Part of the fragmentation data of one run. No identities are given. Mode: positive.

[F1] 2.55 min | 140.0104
(97.0081 m/z, 100.0)
(99.0027 m/z, 49.7)
(78.9958 m/z, 37.6)
(80.9914 m/z, 33.7)
(117.0181 m/z, 25.6)
(125.9751 m/z, 23.2)
(79.0176 m/z, 22.5)
(101.9906 m/z, 20.8)
(104.9601 m/z, 20.0)
(126.9858 m/z, 16.6)
(119.0131 m/z, 15.7)
(122.9813 m/z, 12.8)
(77.9855 m/z, 12.1)
(90.9902 m/z, 12.1)
(110.9984 m/z, 11.2)
(78.9494 m/z, 10.9)
(110.9438 m/z, 10.8)
(108.9900 m/z, 9.7)

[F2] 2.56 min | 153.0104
(97.0078 m/z, 100.0)
(141.0180 m/z, 52.8)
(104.9958 m/z, 50.0)
(140.9856 m/z, 42.8)
(78.9949 m/z, 40.6)
(101.0127 m/z, 35.3)
(110.0204 m/z, 30.4)
(123.0057 m/z, 28.7)
(109.0089 m/z, 22.2)
(118.0184 m/z, 18.0)
(104.9776 m/z, 11.9)
(100.9966 m/z, 11.7)
(90.9812 m/z, 11.3)
(79.0198 m/z, 11.1)
(106.9756 m/z, 11.0)
(90.9516 m/z, 10.0)
(74.9216 m/z, 9.8)
(88.9804 m/z, 9.7)

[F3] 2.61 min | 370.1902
(370.1917 m/z, 100.0)
(190.9615 m/z, 48.6)
(133.0998 m/z, 39.2)
(145.1032 m/z, 29.2)
(324.1781 m/z, 26.6)
(143.0887 m/z, 20.5)
(154.9438 m/z, 19.6)
(199.0105 m/z, 19.1)
(121.0508 m/z, 19.0)
(250.9667 m/z, 19.0)
(172.9538 m/z, 18.8)
(119.0829 m/z, 18.5)
(232.9528 m/z, 16.7)
(177.0964 m/z, 15.9)
(163.0753 m/z, 14.0)
(239.8194 m/z, 13.6)
(187.1133 m/z, 13.5)
(146.0976 m/z, 12.9)

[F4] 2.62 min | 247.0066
(159.0074 m/z, 100.0)
(186.9276 m/z, 78.5)
(187.0026 m/z, 59.1)
(143.0117 m/z, 58.6)
(140.9963 m/z, 43.5)
(171.9051 m/z, 41.9)
(168.9178 m/z, 40.6)
(125.0021 m/z, 34.5)
(168.9924 m/z, 33.7)
(153.8940 m/z, 32.9)
(143.9841 m/z, 24.6)
(90.9045 m/z, 17.5)
(189.9146 m/z, 14.3)
(204.9401 m/z, 9.1)
(125.9753 m/z, 8.5)
(99.0047 m/z, 7.8)
(127.9908 m/z, 7.3)
(97.0090 m/z, 7.1)

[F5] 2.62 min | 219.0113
(159.0075 m/z, 100.0)
(143.9847 m/z, 50.6)
(97.0104 m/z, 14.9)
(158.9583 m/z, 14.7)
(219.0103 m/z, 8.6)
(201.0029 m/z, 7.6)
(125.9758 m/z, 6.6)
(145.9768 m/z, 6.3)
(144.9735 m/z, 6.2)
(160.0095 m/z, 6.0)
(159.0804 m/z, 5.1)
(143.0609 m/z, 5.0)
(140.9950 m/z, 4.8)
(105.0646 m/z, 4.5)
(168.9592 m/z, 4.5)
(99.0028 m/z, 4.0)
(103.0553 m/z, 3.9)
(141.0245 m/z, 3.9)

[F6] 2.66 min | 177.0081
(95.0089 m/z, 100.0)
(86.0027 m/z, 39.6)
(104.0148 m/z, 39.2)
(96.0074 m/z, 37.8)
(116.0061 m/z, 32.5)
(117.0049 m/z, 17.8)
(125.0124 m/z, 16.3)
(86.9947 m/z, 13.7)
(87.9955 m/z, 11.5)
(105.0132 m/z, 11.0)
(97.0043 m/z, 10.7)
(117.9993 m/z, 10.7)
(126.0111 m/z, 9.7)
(76.9998 m/z, 7.5)
(107.9953 m/z, 7.4)
(108.9940 m/z, 7.0)
(77.9889 m/z, 6.1)
(146.0072 m/z, 6.1)

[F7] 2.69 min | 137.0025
(95.0090 m/z, 100.0)
(95.9977 m/z, 95.8)
(86.9927 m/z, 76.1)
(104.0153 m/z, 38.2)
(86.0018 m/z, 28.3)
(116.0062 m/z, 18.5)
(77.9859 m/z, 14.6)
(125.0106 m/z, 13.7)
(97.0055 m/z, 11.7)
(76.9979 m/z, 8.5)
(99.0067 m/z, 7.3)
(78.0127 m/z, 6.2)
(102.9532 m/z, 5.4)
(119.9259 m/z, 3.9)
(86.0354 m/z, 3.7)
(113.0208 m/z, 3.6)
(86.1210 m/z, 3.4)
(87.9946 m/z, 3.3)

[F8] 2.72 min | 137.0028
(95.0088 m/z, 100.0)
(86.9921 m/z, 99.2)
(95.9977 m/z, 59.5)
(104.0149 m/z, 51.7)
(86.0030 m/z, 35.9)
(77.9880 m/z, 28.0)
(116.0069 m/z, 13.1)
(97.0062 m/z, 12.2)
(71.0062 m/z, 6.4)
(116.9936 m/z, 6.0)
(99.0044 m/z, 5.2)
(125.0140 m/z, 5.0)
(88.9108 m/z, 4.2)
(86.9321 m/z, 4.1)
(107.0003 m/z, 4.0)
(118.9397 m/z, 3.3)
(76.9943 m/z, 2.9)
(79.0197 m/z, 2.8)

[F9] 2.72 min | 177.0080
(95.0089 m/z, 100.0)
(104.0143 m/z, 57.1)
(96.0052 m/z, 35.1)
(116.0066 m/z, 21.9)
(86.0025 m/z, 20.7)
(97.0058 m/z, 18.0)
(86.9951 m/z, 15.9)
(117.0037 m/z, 14.2)
(118.0007 m/z, 11.5)
(147.0074 m/z, 9.7)
(108.9953 m/z, 9.0)
(146.0080 m/z, 8.4)
(126.0093 m/z, 8.3)
(125.0111 m/z, 8.3)
(105.0117 m/z, 6.8)
(77.9876 m/z, 4.8)
(76.9965 m/z, 4.6)
(87.9922 m/z, 4.2)

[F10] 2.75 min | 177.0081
(95.0092 m/z, 100.0)
(104.0147 m/z, 59.6)
(96.0063 m/z, 45.3)
(86.0028 m/z, 43.2)
(116.0055 m/z, 20.5)
(97.0029 m/z, 16.4)
(86.9984 m/z, 14.6)
(117.0054 m/z, 13.0)
(118.0016 m/z, 11.7)
(147.0071 m/z, 11.6)
(126.0105 m/z, 9.4)
(125.0109 m/z, 8.9)
(105.0124 m/z, 8.3)
(146.0083 m/z, 6.4)
(108.9968 m/z, 6.3)
(87.9982 m/z, 6.2)
(77.9896 m/z, 5.9)
(107.0005 m/z, 4.9)

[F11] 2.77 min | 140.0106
(97.0077 m/z, 100.0)
(99.0030 m/z, 97.5)
(88.9995 m/z, 29.6)
(102.0012 m/z, 24.0)
(124.9656 m/z, 22.0)
(111.0079 m/z, 20.2)
(80.0450 m/z, 10.7)
(127.9487 m/z, 10.6)
(78.9941 m/z, 10.6)
(106.9903 m/z, 10.2)
(91.0499 m/z, 9.2)
(106.9548 m/z, 9.2)
(80.9916 m/z, 9.1)
(117.0008 m/z, 8.8)
(79.0192 m/z, 8.4)

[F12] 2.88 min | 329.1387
(329.1369 m/z, 100.0)
(98.9743 m/z, 11.0)
(176.9915 m/z, 10.8)
(255.0045 m/z, 8.3)
(251.0729 m/z, 7.9)
(187.0701 m/z, 7.6)
(178.0661 m/z, 7.5)
(195.0011 m/z, 5.5)
(116.9886 m/z, 5.5)
(95.0096 m/z, 5.4)
(153.0073 m/z, 4.7)
(152.9936 m/z, 4.7)
(133.1035 m/z, 4.6)
(157.0424 m/z, 4.4)
(157.0659 m/z, 3.7)
(221.0602 m/z, 3.6)
(153.0383 m/z, 3.4)
(159.0833 m/z, 3.4)

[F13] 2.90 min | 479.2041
(363.1100 m/z, 100.0)
(423.1353 m/z, 98.3)
(98.9743 m/z, 94.5)
(479.2015 m/z, 93.8)
(247.1318 m/z, 77.9)
(321.1011 m/z, 77.1)
(305.1201 m/z, 74.3)
(173.0975 m/z, 74.1)
(145.1019 m/z, 68.5)
(153.0090 m/z, 68.4)
(173.1349 m/z, 59.5)
(201.1288 m/z, 57.8)
(116.9861 m/z, 55.3)
(303.0888 m/z, 55.2)
(449.1962 m/z, 45.9)
(424.1417 m/z, 44.9)
(335.1303 m/z, 43.8)
(275.1132 m/z, 39.5)

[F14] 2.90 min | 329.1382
(329.1368 m/z, 100.0)
(187.0716 m/z, 19.8)
(98.9766 m/z, 19.3)
(135.0003 m/z, 14.6)
(213.0164 m/z, 13.5)
(251.0722 m/z, 12.9)
(195.0047 m/z, 12.6)
(183.1202 m/z, 10.9)
(136.0461 m/z, 10.7)
(146.0286 m/z, 10.7)
(230.0631 m/z, 10.4)
(116.0058 m/z, 10.2)
(199.0722 m/z, 9.9)
(138.0422 m/z, 7.2)
(79.0202 m/z, 7.2)
(159.0453 m/z, 6.8)
(159.0856 m/z, 6.5)
(142.0790 m/z, 6.4)

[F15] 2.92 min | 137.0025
(95.0092 m/z, 100.0)
(86.9917 m/z, 67.6)
(95.9985 m/z, 50.0)
(104.0135 m/z, 35.2)
(77.9854 m/z, 34.4)
(86.0026 m/z, 22.4)
(116.0055 m/z, 10.7)
(76.9990 m/z, 9.9)
(87.9951 m/z, 7.3)
(102.9540 m/z, 6.4)
(109.9880 m/z, 5.9)
(105.0140 m/z, 5.8)
(78.9757 m/z, 5.3)
(70.9784 m/z, 3.7)
(103.0006 m/z, 3.5)
(108.0122 m/z, 3.2)
(125.0090 m/z, 3.1)
(98.0156 m/z, 3.1)

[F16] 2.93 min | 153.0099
(97.0072 m/z, 100.0)
(78.9952 m/z, 52.4)
(74.9298 m/z, 39.1)
(140.9828 m/z, 32.9)
(110.0219 m/z, 23.7)
(101.0100 m/z, 19.4)
(79.0196 m/z, 16.2)
(104.9956 m/z, 14.3)
(123.0084 m/z, 13.0)
(75.9768 m/z, 12.2)
(118.0146 m/z, 11.3)
(150.9646 m/z, 11.3)
(106.9698 m/z, 10.6)
(110.9554 m/z, 9.8)
(133.0096 m/z, 9.7)
(139.0027 m/z, 9.6)
(141.9841 m/z, 8.7)
(90.9507 m/z, 7.7)

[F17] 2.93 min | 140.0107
(99.0027 m/z, 100.0)
(97.0073 m/z, 89.4)
(124.9656 m/z, 57.1)
(80.9921 m/z, 53.4)
(78.9951 m/z, 33.9)
(110.0052 m/z, 20.1)
(87.9908 m/z, 18.5)
(101.9941 m/z, 16.4)
(98.9841 m/z, 12.7)
(119.0159 m/z, 12.0)
(132.0018 m/z, 10.9)
(107.9644 m/z, 9.4)
(128.9436 m/z, 9.3)
(105.9614 m/z, 6.6)

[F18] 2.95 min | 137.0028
(95.9988 m/z, 100.0)
(95.0099 m/z, 97.6)
(86.9923 m/z, 60.3)
(104.0152 m/z, 47.5)
(86.0028 m/z, 46.3)
(125.0088 m/z, 18.4)
(77.9881 m/z, 17.0)
(116.0053 m/z, 15.5)
(97.0032 m/z, 8.3)
(94.9170 m/z, 7.6)
(76.9964 m/z, 5.3)
(78.0112 m/z, 5.0)
(79.0200 m/z, 3.9)
(116.9952 m/z, 3.8)
(74.9730 m/z, 3.8)
(87.0382 m/z, 3.6)
(100.9512 m/z, 3.2)
(87.9287 m/z, 2.9)

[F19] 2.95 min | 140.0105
(99.0023 m/z, 100.0)
(97.0078 m/z, 37.8)
(124.9663 m/z, 23.0)
(78.9942 m/z, 17.4)
(110.0093 m/z, 15.0)
(87.9584 m/z, 11.1)
(80.9903 m/z, 10.4)
(107.0140 m/z, 9.7)
(88.9930 m/z, 8.8)
(138.0337 m/z, 8.6)
(131.0253 m/z, 8.3)
(104.9582 m/z, 8.1)
(95.0083 m/z, 7.9)
(110.9895 m/z, 6.9)
(76.9611 m/z, 6.0)
(117.0139 m/z, 5.9)
(111.9574 m/z, 5.1)
(129.9322 m/z, 4.1)

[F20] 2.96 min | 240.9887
(84.9584 m/z, 100.0)
(180.9857 m/z, 60.1)
(162.9787 m/z, 47.8)
(198.9958 m/z, 29.7)
(102.9731 m/z, 24.3)
(105.0450 m/z, 17.9)
(120.9796 m/z, 17.1)
(165.9600 m/z, 9.5)
(117.9040 m/z, 8.5)
(185.0924 m/z, 6.9)
(177.0220 m/z, 6.8)
(144.9929 m/z, 6.6)
(135.0044 m/z, 5.9)
(91.0547 m/z, 5.7)
(103.0541 m/z, 5.6)
(193.0169 m/z, 5.1)
(142.0817 m/z, 5.0)
(86.0011 m/z, 4.9)

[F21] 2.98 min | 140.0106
(97.0066 m/z, 100.0)
(99.0038 m/z, 95.6)
(124.9662 m/z, 68.6)
(78.9948 m/z, 65.0)
(110.0094 m/z, 25.0)
(119.0148 m/z, 24.1)
(125.0011 m/z, 19.8)
(96.0007 m/z, 16.9)
(125.9727 m/z, 16.0)
(88.9935 m/z, 14.5)
(125.9567 m/z, 13.7)
(117.0139 m/z, 12.6)
(89.0111 m/z, 11.2)
(115.0195 m/z, 10.9)
(74.9644 m/z, 10.5)
(97.9923 m/z, 10.0)
(127.9926 m/z, 9.2)
(97.0531 m/z, 7.4)

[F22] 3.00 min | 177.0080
(95.0094 m/z, 100.0)
(104.0143 m/z, 36.3)
(96.0052 m/z, 35.6)
(86.0022 m/z, 28.3)
(116.0065 m/z, 23.5)
(117.0043 m/z, 21.6)
(86.9944 m/z, 14.9)
(105.0124 m/z, 14.0)
(126.0095 m/z, 12.9)
(97.0050 m/z, 12.1)
(125.0103 m/z, 11.1)
(118.0008 m/z, 7.3)
(87.9921 m/z, 6.6)
(108.9963 m/z, 5.8)
(78.9911 m/z, 5.3)
(76.9965 m/z, 4.9)
(146.0079 m/z, 4.7)
(159.0072 m/z, 4.3)

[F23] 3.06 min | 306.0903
(98.9765 m/z, 100.0)
(194.9984 m/z, 95.2)
(119.0832 m/z, 62.4)
(134.9778 m/z, 49.9)
(116.9854 m/z, 46.6)
(93.0691 m/z, 46.5)
(173.0733 m/z, 42.4)
(131.0874 m/z, 40.9)
(105.0696 m/z, 37.8)
(173.1286 m/z, 37.1)
(133.1024 m/z, 33.6)
(185.0764 m/z, 32.1)
(153.0088 m/z, 31.4)
(95.0072 m/z, 29.1)
(79.0202 m/z, 28.3)
(121.1060 m/z, 28.1)
(135.0811 m/z, 27.2)
(171.0437 m/z, 26.6)

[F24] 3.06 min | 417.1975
(79.0200 m/z, 100.0)
(173.1323 m/z, 15.6)
(389.2116 m/z, 15.0)
(321.1476 m/z, 12.7)
(305.1180 m/z, 11.9)
(123.0831 m/z, 11.8)
(234.0357 m/z, 11.7)
(81.0147 m/z, 10.8)
(209.0713 m/z, 10.7)
(91.0569 m/z, 10.4)
(106.0737 m/z, 10.2)
(217.0038 m/z, 10.1)
(215.0531 m/z, 9.8)
(98.9664 m/z, 9.5)
(254.9329 m/z, 9.4)
(164.0760 m/z, 9.3)
(78.0625 m/z, 9.3)
(205.0317 m/z, 9.2)

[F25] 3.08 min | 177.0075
(95.0092 m/z, 100.0)
(104.0147 m/z, 52.4)
(86.0027 m/z, 24.7)
(86.9961 m/z, 23.7)
(116.0057 m/z, 21.4)
(96.0062 m/z, 20.0)
(125.0100 m/z, 13.7)
(147.0064 m/z, 11.7)
(105.0125 m/z, 11.7)
(97.0021 m/z, 11.1)
(117.0046 m/z, 10.9)
(76.9978 m/z, 8.0)
(118.0020 m/z, 7.2)
(91.0537 m/z, 6.8)
(108.9937 m/z, 6.1)
(146.0069 m/z, 5.2)
(87.9920 m/z, 5.1)
(138.9968 m/z, 4.6)

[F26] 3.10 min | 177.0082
(95.0089 m/z, 100.0)
(104.0147 m/z, 50.9)
(96.0059 m/z, 29.7)
(86.0025 m/z, 29.4)
(116.0058 m/z, 24.1)
(117.0038 m/z, 20.5)
(118.0014 m/z, 16.9)
(86.9960 m/z, 15.6)
(126.0106 m/z, 14.8)
(105.0123 m/z, 11.8)
(146.0093 m/z, 11.8)
(125.0107 m/z, 11.7)
(97.0005 m/z, 9.8)
(147.0059 m/z, 8.1)
(87.9987 m/z, 5.6)
(78.9878 m/z, 5.4)
(118.9940 m/z, 5.0)
(107.0016 m/z, 4.6)

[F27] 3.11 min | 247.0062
(159.0085 m/z, 100.0)
(186.9279 m/z, 97.4)
(171.9055 m/z, 93.4)
(187.0020 m/z, 86.5)
(143.0122 m/z, 60.2)
(168.9177 m/z, 54.1)
(153.8947 m/z, 52.1)
(168.9922 m/z, 38.3)
(143.9834 m/z, 34.4)
(125.0019 m/z, 30.9)
(189.9151 m/z, 26.7)
(90.9034 m/z, 22.4)
(140.9958 m/z, 21.3)
(109.9762 m/z, 13.3)
(108.9116 m/z, 12.7)
(99.0033 m/z, 8.3)
(125.9739 m/z, 7.8)
(126.9268 m/z, 7.0)

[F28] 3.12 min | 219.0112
(159.0074 m/z, 100.0)
(143.9832 m/z, 30.1)
(140.9971 m/z, 26.0)
(219.0106 m/z, 11.2)
(200.9963 m/z, 9.4)
(145.9808 m/z, 8.6)
(140.9792 m/z, 6.0)
(142.9776 m/z, 5.7)
(104.9487 m/z, 5.0)
(103.0289 m/z, 4.6)
(152.9626 m/z, 4.6)
(139.9468 m/z, 4.5)
(117.0726 m/z, 4.3)
(117.0072 m/z, 4.1)
(99.0052 m/z, 3.7)
(110.9864 m/z, 3.6)
(125.0112 m/z, 2.8)
(179.0199 m/z, 2.8)

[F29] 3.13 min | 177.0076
(95.0088 m/z, 100.0)
(104.0142 m/z, 32.2)
(96.0066 m/z, 31.3)
(86.0023 m/z, 25.2)
(147.0057 m/z, 20.9)
(116.0066 m/z, 17.7)
(117.0058 m/z, 15.6)
(125.0118 m/z, 10.2)
(86.9926 m/z, 7.6)
(105.0129 m/z, 7.3)
(97.0039 m/z, 7.1)
(126.0093 m/z, 5.9)
(108.9972 m/z, 5.6)
(77.9905 m/z, 5.2)
(87.9987 m/z, 5.1)
(97.9976 m/z, 4.8)
(91.0534 m/z, 4.5)
(146.0116 m/z, 3.9)

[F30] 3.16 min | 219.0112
(159.0073 m/z, 100.0)
(143.9851 m/z, 21.0)
(219.0099 m/z, 11.7)
(158.9547 m/z, 11.0)
(138.9984 m/z, 4.4)
(91.0507 m/z, 4.2)
(95.0464 m/z, 4.1)
(140.9847 m/z, 4.1)
(186.9412 m/z, 3.9)
(119.0228 m/z, 3.7)
(174.9526 m/z, 3.6)
(162.9887 m/z, 3.4)
(87.0062 m/z, 3.3)
(90.9886 m/z, 3.3)
(100.9136 m/z, 3.3)
(98.9998 m/z, 3.3)
(144.9787 m/z, 3.1)
(178.9483 m/z, 3.1)

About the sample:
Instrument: Maxis II HD Bruker q-TOF
Sample: run type: standard
Project: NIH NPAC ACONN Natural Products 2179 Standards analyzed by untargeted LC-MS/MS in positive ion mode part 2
